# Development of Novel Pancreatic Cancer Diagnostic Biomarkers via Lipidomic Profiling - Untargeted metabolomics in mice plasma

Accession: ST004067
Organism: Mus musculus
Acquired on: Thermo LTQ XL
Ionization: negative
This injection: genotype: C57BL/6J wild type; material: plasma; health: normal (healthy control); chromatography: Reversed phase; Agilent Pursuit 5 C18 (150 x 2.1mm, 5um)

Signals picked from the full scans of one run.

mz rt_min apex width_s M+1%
187.1 8.34 3.6e4 10 -
145.1 8.34 2.8e4 4 -
229.2 8.35 3.3e4 7 -
155.0 8.35 2.3e4 5 -
239.1 8.37 3.0e4 60 -
103.0 8.45 4.5e4 9 -
750.5 8.45 2.9e4 2 -
856.6 8.49 6.2e4 14 -
193.0 8.49 4.3e4 15 -
543.5 8.54 8.3e4 9 -
115.4 8.55 5.2e4 13 -
285.2 8.55 4.2e4 37 -
115.4 8.55 4.0e4 25 -
77.2 8.55 3.6e4 8 -
77.2 8.55 3.5e4 6 -
106.1 8.55 3.0e4 4 -
93.4 8.55 2.9e4 7 -
257.2 8.58 4.1e4 39 -
609.6 8.58 3.9e4 5 -
299.3 8.58 3.8e4 33 -
271.2 8.58 3.4e4 40 -
313.3 8.58 3.0e4 26 -
852.6 8.58 2.8e4 4 -
327.3 8.58 2.7e4 7 -
173.1 8.59 6.6e4 26 -
243.2 8.59 3.7e4 40 -
145.1 8.59 3.0e4 22 -
229.2 8.60 3.9e4 14 -
127.0 8.64 3.2e4 14 -
155.0 8.67 3.4e4 22 -
113.0 8.68 2.9e5 20 -
249.0 8.68 5.5e4 14 -
181.0 8.68 4.6e4 16 -
229.1 8.68 4.0e4 16 -
187.1 8.68 3.6e4 21 -
241.1 8.68 2.6e4 18 -
157.0 8.69 6.8e4 21 -
139.0 8.69 4.2e4 33 -
138.0 8.69 2.6e4 25 -
159.0 8.69 2.4e4 26 -
229.2 8.73 3.1e4 12 -
199.0 8.73 2.5e4 27 -
299.3 8.84 2.3e4 4 -
806.6 8.87 2.0e4 3 -
219.0 8.90 1.9e4 5 -
239.1 8.96 3.0e4 35 -
173.0 8.97 3.1e5 38 -
832.6 8.97 1.0e5 12 44
250.1 8.97 1.0e5 109 -
111.0 8.97 6.5e4 40 -
175.0 8.97 6.1e4 12 -
103.0 8.97 4.8e4 12 -
527.4 8.97 4.2e4 8 -
160.9 8.97 3.8e4 22 -
193.0 8.97 3.8e4 22 -
153.0 8.97 2.2e4 8 -
155.0 9.04 1.4e4 5 -
159.0 9.10 2.0e4 5 -
638.6 9.11 3.7e4 8 -
665.6 9.16 2.3e4 7 -
855.7 9.17 3.0e4 11 -
145.1 9.22 2.1e4 3 -
138.0 9.26 2.3e4 22 -
173.1 9.31 5.7e4 67 -
229.2 9.31 4.4e4 18 -
299.3 9.31 4.1e4 26 -
187.1 9.31 3.8e4 23 -
201.1 9.31 3.5e4 68 -
243.2 9.32 3.8e4 28 -
313.3 9.35 3.2e4 20 -
327.3 9.36 2.8e4 16 -
664.6 9.39 6.2e4 9 -
285.2 9.40 3.7e4 29 -
690.6 9.44 1.9e5 9 45
187.1 9.44 3.8e4 11 -
680.6 9.44 3.1e4 6 -
828.7 9.60 8.8e4 10 -
527.4 9.60 7.5e4 8 -
829.7 9.64 5.1e4 7 -
684.6 9.65 1.3e5 9 47
854.7 9.65 1.0e5 9 40
169.0 9.65 1.0e5 407 -
710.6 9.65 9.8e4 10 45
115.4 9.65 7.0e4 17 -
146.0 9.65 5.7e4 34 -
77.2 9.65 4.9e4 10 -
157.0 9.80 5.9e4 62 -
229.2 9.80 4.3e4 37 -
271.2 9.80 3.9e4 33 -
187.1 9.80 3.6e4 17 -
285.2 9.81 4.1e4 33 -
243.2 9.81 4.1e4 34 -
257.2 9.81 4.0e4 65 -
313.3 9.81 3.6e4 29 -
327.3 9.83 3.0e4 12 -
299.3 9.86 3.9e4 35 -
571.5 9.88 1.9e5 10 31
139.0 9.88 6.9e4 57 -
678.6 9.88 5.1e4 7 -
115.4 10.01 4.3e4 28 -
306.9 10.04 2.6e4 8 -
113.0 10.11 4.4e5 59 -
249.0 10.11 1.8e5 42 -
181.0 10.11 1.0e5 45 -
316.9 10.11 9.5e4 37 -
155.0 10.12 6.0e4 55 -
103.0 10.12 4.0e4 34 -
229.1 10.18 3.8e4 26 -
327.3 10.19 2.7e4 14 -
138.0 10.25 2.0e4 7 -
669.6 10.29 1.9e4 11 -
93.4 10.30 1.9e4 13 -
175.0 10.31 1.6e4 7 -
857.7 10.33 8.4e4 16 54
831.7 10.33 4.6e4 15 43
187.0 10.40 4.3e4 38 -
115.4 10.40 3.2e4 9 -
698.6 10.45 1.0e5 10 46
239.1 10.45 2.4e4 16 -
171.0 10.45 1.8e4 14 -
257.2 10.52 3.0e4 14 -
313.3 10.52 2.1e4 4 -
271.2 10.57 3.0e4 11 -
229.2 10.61 2.8e4 13 -
666.6 10.63 2.5e5 11 46
656.6 10.63 6.7e4 11 -
285.2 10.63 2.9e4 13 -
692.6 10.69 3.9e5 14 -
693.6 10.74 1.7e5 14 25
682.6 10.74 9.1e4 13 52
115.3 10.81 3.7e4 27 -
229.2 10.85 2.9e4 6 -
229.2 10.90 2.6e4 13 -
285.2 11.03 3.1e4 53 -
201.1 11.15 2.1e4 9 -
115.3 11.29 4.1e4 63 -
299.3 11.29 3.4e4 46 -
271.2 11.29 3.0e4 47 -
257.2 11.30 3.3e4 51 -
146.0 11.30 3.1e4 11 -
313.3 11.30 2.7e4 32 -
712.6 11.37 8.9e4 11 50
187.1 11.41 2.7e4 49 -
229.2 11.45 3.2e4 26 -
327.3 11.45 2.4e4 5 -
680.6 11.67 1.6e5 11 48
670.6 11.67 4.8e4 10 -
238.9 11.73 6.1e4 55 -
599.5 11.78 2.8e5 11 41
316.9 11.78 2.0e5 54 -
157.0 11.78 7.6e4 134 -
384.9 11.78 6.3e4 50 -
306.9 11.78 4.6e4 54 -
257.2 11.78 3.2e4 56 -
175.0 11.79 3.6e4 48 -
111.0 11.83 4.4e4 145 -
285.2 11.86 3.1e4 5 -
138.0 11.94 2.5e4 6 -
299.3 11.95 2.6e4 5 -
285.2 11.99 2.4e4 7 -
141.0 12.05 2.2e4 6 -
138.0 12.09 2.6e4 7 -
201.1 12.09 2.2e4 8 -
127.0 12.11 2.5e4 13 -
115.3 12.24 3.5e4 5 -
613.5 12.41 3.0e4 8 -
859.7 12.42 3.7e4 16 -
187.0 12.42 3.6e4 30 -
187.1 12.42 3.3e4 32 -
229.2 12.42 3.2e4 55 -
201.1 12.42 2.7e4 21 -
285.2 12.47 2.9e4 32 -
271.2 12.47 2.5e4 21 -
299.3 12.49 3.1e4 23 -
243.2 12.49 3.0e4 38 -
138.0 12.49 2.3e4 12 -
313.3 12.51 2.4e4 7 -
115.3 12.58 3.9e4 57 -
175.0 12.68 2.5e4 6 -
146.0 12.71 2.9e4 14 -
694.6 12.76 3.7e5 16 48
684.6 12.76 1.0e5 16 47
173.1 13.00 2.6e4 9 -
146.0 13.12 2.1e4 8 -
173.1 13.21 2.5e4 5 -
327.3 13.21 1.9e4 6 -
173.1 13.38 2.4e4 8 -
285.2 13.50 3.1e4 242 -
299.3 13.51 2.7e4 173 -
229.2 13.51 2.5e4 71 -
452.9 13.85 2.0e4 12 -
243.2 14.14 2.6e4 81 -
313.3 14.14 2.6e4 68 -
257.2 14.15 3.0e4 250 -
271.2 14.15 2.7e4 108 -
627.6 14.22 1.1e5 14 40
173.1 14.41 2.4e4 4 -
452.9 14.50 2.9e4 7 -
115.3 14.50 2.9e4 5 -
229.2 14.69 2.4e4 40 -
